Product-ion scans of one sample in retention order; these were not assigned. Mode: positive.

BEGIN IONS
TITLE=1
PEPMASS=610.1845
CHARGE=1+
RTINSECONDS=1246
147.0660 7
149.0452 19
167.0559 2
207.0332 1
221.0849 39
225.0435 3
239.0957 11
266.9997 16
268.9796 1
281.0519 26
285.0104 30
299.0623 16
326.9670 4
339.0392 2
341.0200 2
344.9773 5
355.0707 100
400.9855 21
415.0378 10
418.9963 5
489.0560 1
END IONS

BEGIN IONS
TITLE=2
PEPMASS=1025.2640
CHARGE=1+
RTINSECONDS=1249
561.2014 25
664.5432 23
742.2651 49
770.7128 32
776.7175 24
803.7439 25
808.6918 100
809.6293 35
824.9727 39
831.0020 36
840.7078 64
876.5845 23
883.3856 23
884.6707 22
896.5324 32
938.3566 47
938.9935 64
940.6059 62
941.4641 67
943.7181 40
944.6376 61
948.5718 43
962.5266 49
964.1129 42
965.6970 55
966.6656 70
967.7055 55
968.6475 81
983.9154 30
990.3840 42
993.2528 74
996.6372 22
999.7490 23
1007.8666 81
1009.0444 63
1010.3486 34
END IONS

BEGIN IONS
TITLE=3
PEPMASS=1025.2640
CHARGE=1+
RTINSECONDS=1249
717.5359 20
783.7194 20
803.1449 19
808.6389 100
809.7277 53
817.7663 18
831.8887 20
839.2931 19
867.6898 17
884.5592 19
886.9073 46
887.8284 24
893.5474 31
909.5914 33
921.8234 20
925.6274 20
936.9802 60
938.1317 17
939.6533 25
940.6165 67
942.6948 73
943.6136 50
950.8042 39
955.1108 21
964.2983 40
965.8135 27
966.6699 59
967.6780 37
981.1323 22
987.4785 19
989.8206 31
994.9785 23
1007.0404 41
1007.8862 21
1008.9346 19
1015.7707 19
END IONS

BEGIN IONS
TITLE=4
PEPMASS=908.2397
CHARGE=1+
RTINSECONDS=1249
147.0663 2
149.0453 8
207.0326 5
209.0120 1
221.0851 2
223.0643 19
225.0434 11
266.9998 17
281.0520 39
283.0305 1
285.0105 26
297.0830 2
299.0623 22
305.9827 3
324.9869 2
339.0398 1
341.0186 38
355.0707 100
359.0294 23
371.1018 5
415.0381 3
429.0896 11
502.3290 2
552.3119 1
END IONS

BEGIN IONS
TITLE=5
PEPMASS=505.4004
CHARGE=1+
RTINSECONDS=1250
123.0976 4
199.1956 3
221.1325 4
243.2611 2
253.1690 3
281.1317 2
299.1520 2
301.2810 3
320.2870 2
351.4270 2
356.1579 3
370.9677 4
375.2007 3
392.8947 6
407.3180 2
417.1107 2
417.9668 3
420.1744 3
421.3040 4
433.1221 2
436.9134 3
443.3709 4
445.1481 21
446.3944 11
447.3553 16
460.3700 2
461.2806 3
462.6689 3
469.1900 5
470.1102 5
474.8712 2
487.3698 29
488.3070 25
489.1160 3
491.8230 14
497.0594 100
END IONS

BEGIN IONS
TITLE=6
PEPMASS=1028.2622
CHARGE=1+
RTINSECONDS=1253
607.5253 14
683.2100 18
684.1435 13
704.2875 12
806.0585 23
808.6799 23
809.9057 19
817.9293 12
832.6230 15
842.4988 20
891.4213 15
900.8149 17
915.5140 17
920.9484 18
926.7332 12
939.9103 17
941.0127 21
942.6408 52
943.5276 24
950.8309 14
952.9669 13
953.6588 19
965.4855 11
967.7176 36
968.7830 50
969.6650 15
970.4798 32
979.2371 15
991.8235 22
993.2870 50
994.8176 19
998.0544 13
1009.4874 23
1010.4647 13
1011.4196 100
1020.4676 17
END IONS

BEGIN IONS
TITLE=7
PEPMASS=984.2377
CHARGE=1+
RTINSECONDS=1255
700.4886 1
741.0930 2
771.0911 9
785.7908 1
787.0721 23
798.7821 1
806.8069 2
808.7333 5
824.6597 1
834.6210 8
840.6420 2
841.7493 2
843.8597 2
845.1756 9
859.2533 6
861.1451 6
876.5961 25
877.2253 55
879.7446 2
898.8934 2
900.0688 2
901.6594 1
923.4490 2
924.7095 3
926.6538 4
927.4870 1
933.2274 46
935.1660 2
942.5104 2
947.6713 6
949.1741 100
954.4998 2
965.6386 3
966.6706 4
967.2994 5
968.1332 3
END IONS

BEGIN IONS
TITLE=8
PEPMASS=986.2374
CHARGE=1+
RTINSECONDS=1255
732.5832 3
749.5579 2
771.9000 7
773.2355 12
788.3187 4
789.2377 13
798.0165 2
798.7105 2
801.6374 2
824.9311 3
834.6836 4
835.7230 2
836.7708 3
843.6271 3
846.7177 5
847.3643 8
860.4310 2
861.2875 12
863.2570 7
869.6639 3
877.4847 13
878.6788 47
879.3759 30
883.4408 2
900.4527 5
903.9741 4
925.7603 2
928.6672 3
934.2654 8
935.2543 18
936.8273 4
951.1093 100
951.8058 3
968.5532 7
969.2884 9
969.9084 4
END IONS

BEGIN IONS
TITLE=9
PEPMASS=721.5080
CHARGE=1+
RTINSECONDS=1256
184.0777 10
185.0796 3
284.2615 2
291.3188 2
309.2523 2
353.0922 2
397.1720 1
441.4982 2
487.3707 1
511.2946 1
521.3474 1
573.0602 1
579.3561 3
581.5466 4
597.8504 2
598.6086 2
601.1816 1
607.3889 5
611.3815 1
636.3171 2
637.3559 2
647.3835 1
659.3463 2
661.5121 9
662.4393 6
663.4981 100
664.5039 4
665.5553 2
673.5042 1
678.6216 1
685.1848 1
702.5758 3
703.4833 6
704.4216 7
705.4726 34
716.2849 2
END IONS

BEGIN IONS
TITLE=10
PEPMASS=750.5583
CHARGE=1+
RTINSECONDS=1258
125.0000 3
146.9820 1
184.0737 100
185.0771 22
186.0779 6
495.2631 1
551.3233 2
END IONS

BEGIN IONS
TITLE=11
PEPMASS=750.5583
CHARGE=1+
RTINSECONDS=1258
184.0591 100
185.0359 27
185.9760 5
364.3513 4
387.3676 2
390.2730 2
493.4277 1
496.3467 2
511.2842 2
587.1370 1
609.5748 2
625.5803 11
626.5898 16
663.4964 15
664.6599 2
690.5078 3
691.4092 3
692.9514 1
702.4795 2
706.8083 1
715.5093 1
721.8231 2
732.5338 4
733.5924 2
END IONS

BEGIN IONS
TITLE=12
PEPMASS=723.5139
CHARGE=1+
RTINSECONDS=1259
184.1040 5
185.0996 1
223.2565 1
309.2612 2
327.3671 1
336.2307 1
347.3780 1
407.1844 1
461.3101 2
508.2566 2
514.4265 1
523.7173 1
545.3501 1
577.5638 2
579.4124 2
580.0776 2
586.7838 3
599.5729 23
600.3132 1
607.5635 6
608.3399 6
619.9266 1
623.5507 1
625.6373 2
636.2068 1
638.1827 1
650.9678 2
663.4595 67
664.4368 100
665.6114 3
667.2836 2
679.3320 1
687.6129 2
704.8627 7
705.6580 34
706.4417 34
END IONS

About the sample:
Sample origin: Homo sapiens
Acquired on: LTQ Velos ETD
Preparation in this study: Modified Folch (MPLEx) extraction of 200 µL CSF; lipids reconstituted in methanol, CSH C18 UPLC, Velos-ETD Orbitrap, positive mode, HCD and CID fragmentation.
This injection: clinical group: reference population (no known metabolic disease); method: lipidomics LC-MS/MS positive mode; material: cerebrospinal fluid
Data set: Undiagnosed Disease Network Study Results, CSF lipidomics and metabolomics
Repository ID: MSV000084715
